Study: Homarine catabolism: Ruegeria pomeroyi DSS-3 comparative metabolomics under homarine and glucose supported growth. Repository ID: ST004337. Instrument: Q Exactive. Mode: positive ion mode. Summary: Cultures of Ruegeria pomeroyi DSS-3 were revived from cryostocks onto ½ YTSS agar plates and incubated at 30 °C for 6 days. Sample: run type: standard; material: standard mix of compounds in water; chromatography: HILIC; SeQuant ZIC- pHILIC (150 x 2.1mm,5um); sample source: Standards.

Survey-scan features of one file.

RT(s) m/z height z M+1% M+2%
631 135.1017 1.6e4 - - -
632 384.3582 3.0e4 - - -
632 418.2181 2.4e4 - - -
632 104.0373 2.1e4 - - -
632 109.0288 2.1e4 - - -
632 218.9462 2.0e4 - - -
632 151.0865 1.8e4 - - -
632 215.0879 1.7e4 - - -
632 286.2488 1.6e4 - - -
633 127.0391 4.3e4 - - -
633 196.9643 3.6e4 - - -
633 392.1775 2.9e4 - - -
633 126.0915 2.6e4 - - -
633 142.0863 2.0e4 - - -
633 400.0411 1.7e4 - - -
634 99.0445 1.9e4 - - -
634 199.1694 1.8e4 - - -
634 469.9383 1.8e4 - - -
634 213.0934 1.7e4 - - -
635 174.9822 5.3e4 - - -
635 181.0838 2.2e4 - - -
635 100.0510 2.1e4 - - -
635 210.0585 1.8e4 - - -
635 115.1232 1.7e4 - - -
636 140.9688 2.3e4 - - -
636 112.0760 2.2e4 - - -
636 159.0765 2.1e4 - - -
636 199.1804 2.0e4 - - -
636 111.0808 1.7e4 - - -
637 274.9414 4.5e4 - - -
637 243.2067 1.9e4 - - -
637 288.2897 1.8e4 - - -
637 393.0301 1.2e5 1 16 19
637 105.0451 4.6e4 - - -
637 97.0054 2.1e4 - - -
638 121.0762 2.4e4 - - -
638 396.1862 1.9e4 - - -
638 219.0240 1.7e4 - - -
639 204.0867 5.8e4 - - -
639 433.0513 4.0e4 - - -
